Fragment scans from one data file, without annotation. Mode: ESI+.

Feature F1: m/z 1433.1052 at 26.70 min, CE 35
703.575	60
704.578	13
730.538	100
731.541	18
744.554	9
913.604	86
914.608	27

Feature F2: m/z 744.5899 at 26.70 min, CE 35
603.533	6
621.484	100

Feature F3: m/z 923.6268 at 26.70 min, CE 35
639.355	1
923.627	100

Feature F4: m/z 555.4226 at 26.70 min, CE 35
313.274	2
371.227	8
537.282	3
537.427	1
538.286	1
539.415	2
555.423	100

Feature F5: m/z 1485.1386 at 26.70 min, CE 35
703.575	46
704.579	11
725.556	5
760.585	5
782.570	100
783.573	21
796.586	8
965.636	78
966.639	28

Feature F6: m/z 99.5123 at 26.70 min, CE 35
65.016	21
82.065	100

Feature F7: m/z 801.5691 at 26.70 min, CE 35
601.391	3
801.569	100

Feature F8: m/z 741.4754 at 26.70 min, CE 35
283.263	1
287.146	1
311.294	1
375.198	1
435.220	1
463.251	2
479.246	1
599.502	8
600.506	4
601.320	1
641.350	5
655.330	1
683.434	1
741.477	100

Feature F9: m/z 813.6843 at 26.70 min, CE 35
631.506	8
689.512	96
690.515	38
753.587	8
755.499	76
778.537	30
779.541	8
794.606	16
795.536	14
795.606	35
795.676	100
796.546	74
796.675	7
796.681	7

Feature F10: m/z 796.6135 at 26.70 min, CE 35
227.197	100
228.201	6
271.224	6
359.277	6
613.475	12
655.563	4
737.470	61
738.474	14
778.536	11

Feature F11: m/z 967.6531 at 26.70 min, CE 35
683.382	1
967.653	100

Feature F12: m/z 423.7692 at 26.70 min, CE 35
239.148	19
343.194	68
344.197	9
369.210	100
370.213	20
407.336	33

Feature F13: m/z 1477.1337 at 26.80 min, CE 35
703.575	85
704.578	19
722.550	5
725.557	6
774.564	98
775.568	18
788.581	7
957.631	100
958.634	32
1125.329	5
1125.830	14
1126.330	9
1428.127	5
1429.131	5

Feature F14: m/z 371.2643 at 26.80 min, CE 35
133.085	74
177.111	59
184.072	15
221.137	18
227.127	88
228.130	20
283.174	29
327.201	54
353.267	50
355.069	100
355.196	39
356.070	28
362.259	54
362.761	26

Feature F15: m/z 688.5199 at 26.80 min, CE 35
415.253	4
459.279	6
503.305	100
504.309	11
530.376	7
544.392	5
629.194	5
670.533	4

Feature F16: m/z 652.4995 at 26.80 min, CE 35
227.200	100
228.203	8

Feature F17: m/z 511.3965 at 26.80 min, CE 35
327.201	10
495.388	3
511.396	100

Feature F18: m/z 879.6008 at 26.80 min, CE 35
595.330	1
879.601	100

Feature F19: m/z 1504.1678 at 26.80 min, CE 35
732.554	5
744.591	100
745.593	18
758.610	5
760.585	72
761.589	17
774.602	10
782.569	6
943.651	9

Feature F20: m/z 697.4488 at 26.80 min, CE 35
271.151	1
287.146	1
311.294	2
331.172	2
419.225	3
435.220	1
557.293	3
571.470	1
572.473	11
573.477	5
597.324	8
609.362	1
638.449	2
697.451	100

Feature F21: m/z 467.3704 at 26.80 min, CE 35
155.107	1
184.073	2
239.237	1
255.159	1
283.175	15
313.252	1
449.323	1
450.298	2
451.362	10
467.370	100

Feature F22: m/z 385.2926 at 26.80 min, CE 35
184.073	4
217.105	30
227.127	4
293.177	4
311.189	10
313.203	5
345.210	2
367.194	3
367.262	5
367.334	5
368.199	4
369.210	4
385.291	100

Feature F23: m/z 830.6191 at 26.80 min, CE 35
311.293	100
312.296	8
646.488	10
647.491	13
770.480	19
771.483	22
813.592	22
814.596	5

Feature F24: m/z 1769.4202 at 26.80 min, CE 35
1406.143	94
1407.146	100
1408.149	41
1409.151	8
1417.125	6
1417.629	26
1418.129	28
1418.630	15
1419.130	5

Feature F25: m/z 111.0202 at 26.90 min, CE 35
68.049	2
78.999	11
82.065	3
83.049	4
88.004	22
97.009	10
100.012	40
109.019	6
111.020	100

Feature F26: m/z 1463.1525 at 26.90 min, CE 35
703.575	58
704.578	14
760.585	100
761.589	20
774.602	8
943.651	87
944.654	30

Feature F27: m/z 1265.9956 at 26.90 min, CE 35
542.490	9
666.483	19
725.557	100
726.560	19

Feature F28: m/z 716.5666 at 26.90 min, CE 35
291.231	9
417.372	5
447.258	16
503.305	19
573.399	100
574.402	16
699.540	36
700.543	7

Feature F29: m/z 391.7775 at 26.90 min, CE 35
184.073	8
293.303	5
294.315	12
319.194	5
337.205	5
371.265	100
371.766	46
372.266	17
391.778	18

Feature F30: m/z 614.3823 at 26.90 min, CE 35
316.124	5
344.990	12
391.284	10
457.115	30
458.118	6
501.105	8
502.257	5
519.115	6
558.320	9
558.821	7
559.320	5
569.240	100
570.244	29
571.237	18

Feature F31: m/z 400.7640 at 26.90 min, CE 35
365.320	5
379.251	6
379.752	12
380.251	86
380.752	40
381.249	33
383.331	15
389.256	100
389.757	44
390.255	40
400.764	37

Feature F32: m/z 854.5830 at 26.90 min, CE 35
291.232	22
335.258	10
571.472	6
597.487	31
598.490	16
599.502	8
671.500	18
711.415	8
793.530	6
795.492	30
835.716	9
836.720	8
837.556	100
838.559	27

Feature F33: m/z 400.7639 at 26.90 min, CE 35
379.251	4
379.753	5
380.251	81
380.752	38
381.249	31
383.331	6
389.256	100
389.757	46
390.254	39
400.764	30

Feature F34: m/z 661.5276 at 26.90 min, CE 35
247.206	19
291.232	73
299.185	8
317.247	9
335.258	31
367.224	12
491.284	25
535.311	24
573.399	14
617.425	100
618.430	9
643.466	8
643.517	66
644.520	17

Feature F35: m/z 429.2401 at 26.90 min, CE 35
165.091	26
184.073	19
205.122	6
341.017	34
342.018	7
359.028	100
360.028	22
401.341	5
402.181	6
411.362	6

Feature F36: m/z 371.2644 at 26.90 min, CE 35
311.294	100
312.298	28
362.259	23
362.761	9
371.264	4

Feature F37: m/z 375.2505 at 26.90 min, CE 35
127.036	5
155.068	5
199.094	8
249.110	100
250.113	8
271.151	4
287.147	7
331.172	56
332.176	5
335.167	7
359.206	7
375.250	5

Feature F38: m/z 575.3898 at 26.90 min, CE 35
371.246	100
371.747	38
372.244	25
380.251	73
380.752	33
389.256	63
389.757	27
400.764	29
463.264	65
463.765	37
464.263	19
519.327	58
519.828	50
520.326	30

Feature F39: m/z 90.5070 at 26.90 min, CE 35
72.081	100
78.999	22
88.004	73

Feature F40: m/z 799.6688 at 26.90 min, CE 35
675.533	8
739.474	14
740.474	61
741.470	12
781.557	63
781.658	47
782.569	100
782.659	11

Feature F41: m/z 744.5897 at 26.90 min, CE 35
311.294	5
312.297	5
482.360	6
602.519	7
603.527	12
620.471	11
621.484	100

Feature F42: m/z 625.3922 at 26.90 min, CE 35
339.289	100
375.199	5
500.445	7
501.447	4
513.267	5
553.298	7
625.392	73

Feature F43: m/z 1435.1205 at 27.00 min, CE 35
703.575	65
704.578	19
731.541	5
732.554	100
733.557	18
746.569	9
915.619	87
916.621	28

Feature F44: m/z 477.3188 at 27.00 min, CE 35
199.094	20
215.089	11
243.120	8
337.162	100
377.194	19
417.240	11
419.225	11
419.255	60
450.202	8
459.279	13
459.383	9
460.187	22
460.283	7
477.320	64

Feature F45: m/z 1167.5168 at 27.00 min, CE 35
583.254	100
584.257	17
869.385	18
870.389	5

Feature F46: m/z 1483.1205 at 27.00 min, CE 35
703.575	47
704.579	10
725.557	4
780.554	100
781.557	19
794.569	8
963.620	74
964.623	27

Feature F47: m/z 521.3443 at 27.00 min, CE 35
155.068	6
171.062	8
184.073	18
243.120	15
259.115	5
287.146	6
381.188	51
421.219	22
463.250	5
477.282	7
502.498	6
503.409	7
504.345	17
521.345	100

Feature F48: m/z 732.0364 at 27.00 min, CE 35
462.778	12
471.784	42
472.285	23
472.783	15
502.498	26
520.508	75
521.265	100
521.512	25
522.267	27
523.260	28
703.574	28
722.529	32
723.031	24
723.529	15

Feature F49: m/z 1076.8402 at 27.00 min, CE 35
542.491	4
666.484	17
667.486	6
725.557	100
726.560	44
727.563	8

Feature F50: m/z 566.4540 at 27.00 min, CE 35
184.073	11
311.294	5
362.259	7
371.264	100
371.766	39
372.267	6
391.777	13
392.279	5
454.277	29
454.779	15
510.340	49
510.841	33
511.343	9
548.443	6

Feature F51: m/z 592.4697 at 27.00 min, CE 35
184.073	18
261.221	6
292.235	7
313.273	21
314.277	6
335.258	15
336.262	6
448.262	10
573.487	87
574.404	100
574.493	58
575.406	64
575.460	6
576.409	7

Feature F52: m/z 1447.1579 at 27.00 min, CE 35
703.575	36
704.578	9
744.591	100
745.593	17
758.607	6
927.657	49
928.660	17

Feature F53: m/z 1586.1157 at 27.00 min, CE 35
725.558	13
780.554	93
781.557	15
794.570	10
806.570	100
807.574	17
820.585	10

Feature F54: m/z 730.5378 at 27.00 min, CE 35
471.784	36
472.285	33
472.782	29
502.497	32
520.508	95
521.265	100
521.511	47
522.267	45
523.260	55
547.332	21
703.575	31
704.578	19
723.030	40
723.529	30

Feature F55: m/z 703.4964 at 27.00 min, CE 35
227.200	2
228.203	1
364.261	1
419.225	2
503.306	4
504.309	2
703.496	100

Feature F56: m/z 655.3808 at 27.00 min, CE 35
311.294	100
312.297	23
339.289	6
393.194	8
514.270	8
529.372	12
554.301	17
555.306	5
569.273	11
573.488	8
599.253	9
637.486	79
638.490	39
655.381	18

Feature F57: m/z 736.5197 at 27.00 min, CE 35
305.245	16
349.272	8
579.336	12
675.468	5
719.494	100
720.497	19

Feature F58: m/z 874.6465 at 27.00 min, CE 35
311.294	100
312.298	10
691.525	10
806.567	10
814.505	7
815.518	56
816.522	14
856.581	10
857.621	21
858.622	7

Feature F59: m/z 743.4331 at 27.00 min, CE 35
311.294	49
312.297	12
537.525	7
601.510	13
603.535	17
617.425	22
642.354	10
657.326	7
683.493	18
683.498	24
684.500	47
725.539	11
726.544	8
743.434	100

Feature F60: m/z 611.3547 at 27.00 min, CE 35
262.253	18
264.268	5
307.299	7
311.294	87
312.297	25
390.372	4
470.244	7
478.329	13
485.347	7
500.312	4
510.275	7
593.462	100
593.521	4
594.465	48

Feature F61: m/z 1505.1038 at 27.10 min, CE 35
542.491	22
619.470	33
620.474	4
666.484	40
667.487	5
725.557	94
726.560	17
743.463	28
744.466	5
794.570	6
802.536	100
803.539	22

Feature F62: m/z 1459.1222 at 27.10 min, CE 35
703.575	56
704.578	11
756.554	100
757.557	17
770.570	8
939.620	79
940.624	27

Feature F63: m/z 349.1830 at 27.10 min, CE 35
171.119	15
173.080	1
209.116	1
217.106	2
218.156	8
261.132	4
261.221	6
305.157	12
328.190	9
331.135	1
331.154	2
331.263	2
340.209	5
349.183	100

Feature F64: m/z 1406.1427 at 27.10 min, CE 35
703.575	100
704.578	23
886.641	52
887.644	19

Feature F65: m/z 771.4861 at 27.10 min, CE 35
331.171	1
419.224	1
479.245	1
507.276	2
523.271	1
551.303	1
645.345	1
646.488	1
647.500	3
648.503	1
685.376	8
699.392	1
771.486	100

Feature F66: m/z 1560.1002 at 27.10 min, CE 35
780.554	100
781.557	17
794.570	10
963.621	4

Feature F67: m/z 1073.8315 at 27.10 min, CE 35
462.798	5
502.498	14
520.509	16
521.512	5
693.012	19
693.513	16
694.015	4
722.549	100
723.050	87
723.551	30
814.082	5
814.583	6
865.515	40
866.518	14

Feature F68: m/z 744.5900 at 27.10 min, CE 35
482.360	5
602.522	6
603.533	40
604.536	8
619.469	14
620.472	100
621.478	21

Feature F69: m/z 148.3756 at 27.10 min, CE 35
67.029	19
93.070	21
105.954	19
106.904	36
106.957	15
107.086	21
108.044	29
108.068	17
121.028	14
121.065	100
121.101	24
123.964	60
124.968	53
130.086	48

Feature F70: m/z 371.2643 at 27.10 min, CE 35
184.073	12
244.214	6
245.217	5
264.268	5
289.280	5
311.295	7
312.298	47
313.301	5
341.727	4
362.259	100
362.761	45
363.262	12
371.264	19

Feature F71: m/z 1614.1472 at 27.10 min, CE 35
780.554	81
781.558	13
794.570	10
806.570	13
808.585	14
834.601	100
835.604	16
848.617	11
1555.074	4

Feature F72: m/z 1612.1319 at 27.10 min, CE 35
751.573	7
806.569	100
807.573	15
820.585	11

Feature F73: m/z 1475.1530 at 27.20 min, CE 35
703.575	62
704.578	18
725.556	14
726.560	4
744.591	9
745.596	5
770.609	6
771.611	10
772.583	100
773.585	18
786.598	10
954.676	5
955.651	89
956.653	30

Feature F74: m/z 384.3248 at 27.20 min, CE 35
184.073	100
262.253	44
263.256	7
264.268	10
325.274	4
340.357	13
367.336	10
372.281	13
372.782	7

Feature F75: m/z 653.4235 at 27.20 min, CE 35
243.119	2
271.151	2
287.146	3
311.294	2
375.198	5
391.194	2
419.224	2
513.266	6
553.298	12
565.334	1
595.381	2
622.590	2
637.488	2
653.424	100

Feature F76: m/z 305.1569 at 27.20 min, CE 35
147.080	24
155.069	14
163.111	7
165.090	15
173.080	12
212.237	19
217.106	15
261.131	36
261.221	84
265.019	8
283.030	38
284.163	9
287.236	28
305.157	100

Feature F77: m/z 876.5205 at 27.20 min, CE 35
388.185	10
489.355	44
500.311	11
501.258	9
505.349	73
506.353	10
585.352	8
613.347	43
614.348	7
629.342	100
630.345	17
672.421	19
688.416	68
689.419	18

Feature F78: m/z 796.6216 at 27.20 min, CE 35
510.392	4
612.504	6
613.480	9
613.517	4
673.516	100
736.496	14
737.469	53
738.472	13

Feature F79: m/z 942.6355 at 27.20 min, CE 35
291.229	16
309.187	5
335.255	10
353.214	5
397.240	5
441.266	4
758.567	21
759.432	14
759.568	16
799.466	7
881.583	8
925.608	100
926.611	24

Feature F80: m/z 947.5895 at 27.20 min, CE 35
683.381	1
861.481	3
947.590	100

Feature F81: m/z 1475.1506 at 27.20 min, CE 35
703.575	65
704.578	50
725.557	14
726.560	12
732.553	13
744.591	23
772.585	100
773.589	97
774.593	9
786.602	10
787.604	11
955.651	70
956.654	90
957.654	22

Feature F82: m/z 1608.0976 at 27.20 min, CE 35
619.470	33
620.474	5
645.485	40
646.489	5
743.463	27
769.478	30
770.481	4
794.570	7
802.536	95
803.539	19
820.585	7
828.552	100
829.555	22

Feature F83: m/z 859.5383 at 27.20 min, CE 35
507.276	1
595.329	1
611.324	1
675.530	3
676.534	2
733.397	1
773.428	6
787.445	1
799.522	6
800.526	4
801.539	2
859.538	100

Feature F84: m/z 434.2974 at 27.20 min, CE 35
184.073	100
185.077	4
361.183	6
399.326	16
413.309	7
415.357	41
416.360	16
417.336	18
424.292	24
424.794	30
425.293	71
425.793	32
426.293	19

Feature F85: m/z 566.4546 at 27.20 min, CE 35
184.073	77
371.264	100
371.766	40
391.779	10
454.278	43
454.781	16
489.370	27
507.381	19
510.340	72
510.843	39
548.313	17
548.443	57
548.539	11
549.450	47

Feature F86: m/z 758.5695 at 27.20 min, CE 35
283.261	60
299.059	50
478.328	49
494.323	18
496.339	100
502.327	83
575.502	47
634.523	46
635.538	28

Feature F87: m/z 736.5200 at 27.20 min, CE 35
261.220	5
305.246	19
309.189	4
349.273	10
579.336	11
612.567	81
613.571	14
675.469	7
719.494	100
720.498	22

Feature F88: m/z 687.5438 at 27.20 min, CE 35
349.198	61
350.202	7
389.229	42
390.233	5
503.501	28
504.506	12
505.349	17
564.474	12
626.490	6
627.494	74
628.497	29
629.342	100
669.532	45
670.536	14

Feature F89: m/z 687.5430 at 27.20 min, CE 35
459.280	8
503.306	100
505.348	15
529.372	10
530.377	7
543.389	6
544.392	5
564.474	10
627.495	8
628.439	6
629.342	65
669.532	33
670.537	11
671.493	6

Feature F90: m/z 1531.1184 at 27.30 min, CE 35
568.507	28
619.470	34
645.486	20
666.484	20
692.499	43
725.557	48
743.463	28
751.573	98
752.577	21
769.478	15
802.536	100
803.539	21
828.552	53
829.555	12

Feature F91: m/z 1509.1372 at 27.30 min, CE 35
703.575	24
729.591	48
730.595	9
752.575	6
779.540	6
780.554	100
781.557	17
794.570	8
806.570	54
807.574	9
963.620	74
964.623	25
989.635	39
990.640	14
